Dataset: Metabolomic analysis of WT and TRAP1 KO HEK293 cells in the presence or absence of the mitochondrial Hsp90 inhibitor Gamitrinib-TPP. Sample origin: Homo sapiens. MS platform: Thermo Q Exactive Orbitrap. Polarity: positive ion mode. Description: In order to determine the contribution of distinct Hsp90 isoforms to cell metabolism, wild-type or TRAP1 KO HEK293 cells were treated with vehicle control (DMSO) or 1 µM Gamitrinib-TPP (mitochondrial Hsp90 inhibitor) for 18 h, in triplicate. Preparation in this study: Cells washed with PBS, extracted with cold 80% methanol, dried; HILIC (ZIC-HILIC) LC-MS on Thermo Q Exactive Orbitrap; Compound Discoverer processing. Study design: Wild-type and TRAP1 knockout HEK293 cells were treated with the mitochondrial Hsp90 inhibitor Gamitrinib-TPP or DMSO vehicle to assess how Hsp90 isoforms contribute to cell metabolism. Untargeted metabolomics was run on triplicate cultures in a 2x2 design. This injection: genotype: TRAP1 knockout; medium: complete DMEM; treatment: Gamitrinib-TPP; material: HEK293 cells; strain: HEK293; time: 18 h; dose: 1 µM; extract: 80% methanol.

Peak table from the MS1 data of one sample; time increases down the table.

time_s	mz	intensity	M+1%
439	342.170	1.1e5	-
439	192.040	8.3e4	-
439	177.069	8.2e4	-
439	217.092	7.5e4	-
439	85.028	4.6e4	-
439	476.202	3.1e4	-
439	145.050	3.0e4	-
439	75.031	2.8e4	-
439	185.092	2.6e4	-
439	112.087	2.0e4	-
440	258.074	1.9e5	9
440	307.044	1.8e5	14
440	222.122	7.1e4	-
440	332.096	6.3e4	-
440	205.120	5.9e4	-
440	79.990	5.6e4	-
440	417.158	4.2e4	-
440	132.070	2.4e4	-
440	243.097	1.7e4	-
441	202.107	1.9e5	-
441	184.097	9.1e4	-
441	368.055	8.9e4	-
441	299.091	7.1e4	-
441	118.082	6.5e4	-
441	395.164	6.0e4	-
441	204.136	5.9e4	-
441	215.139	5.6e4	-
441	120.090	4.4e4	-
441	411.142	3.5e4	-
441	220.127	3.4e4	-
441	174.112	3.2e4	-
441	389.160	2.9e4	-
441	164.067	2.7e4	-
441	147.053	1.9e4	-
441	122.060	1.8e4	-
441	313.051	1.8e4	-
443	186.112	2.5e5	14
443	346.073	6.1e4	-
443	483.193	5.1e4	-
443	373.182	5.0e4	-
443	118.081	4.7e4	-
443	85.028	4.0e4	-
443	235.165	4.0e4	-
443	207.081	3.7e4	-
443	327.077	2.7e4	-
443	120.102	2.6e4	-
443	167.031	2.6e4	-
443	242.079	2.3e4	-
443	175.108	1.8e4	-
443	213.160	1.7e4	-
443	120.093	1.7e4	-
443	182.117	1.7e4	-
443	182.025	1.6e4	-
444	269.088	1.2e5	16
444	205.121	5.7e4	-
444	119.083	4.8e4	-
444	322.040	3.6e4	-
444	221.115	3.1e4	-
444	257.074	2.1e4	-
444	390.037	1.8e4	-
445	280.056	9.1e4	-
445	209.092	7.4e4	-
445	304.074	5.5e4	-
445	346.085	4.7e4	-
445	349.059	4.5e4	-
445	283.114	3.9e4	-
445	505.174	3.6e4	-
445	340.068	3.6e4	-
445	155.081	2.7e4	-
445	193.143	2.0e4	-
445	153.139	1.8e4	-
445	164.143	1.8e4	-
445	362.058	1.7e4	-
446	176.139	2.4e5	8
446	156.042	1.6e5	-
446	367.059	2.5e4	-
446	216.160	2.4e4	-
446	344.984	2.2e4	-
446	304.008	2.1e4	-
446	154.086	1.8e4	-
446	203.111	1.5e4	-
448	305.124	5.6e4	-
448	324.090	4.6e4	-
448	370.045	2.0e4	-
448	87.055	2.0e4	-
448	256.175	1.7e4	-
448	220.971	1.5e4	-
448	223.008	1.5e4	-
449	315.166	1.2e5	12
449	192.102	2.9e4	-
449	249.001	1.8e4	-
449	302.974	1.7e4	-
449	174.160	1.5e4	-
450	310.128	1.9e4	-
450	265.177	1.8e4	-
450	118.093	1.8e4	-
450	221.092	1.6e4	-
450	316.080	1.5e4	-
450	80.037	1.4e4	-
451	220.069	2.9e4	-
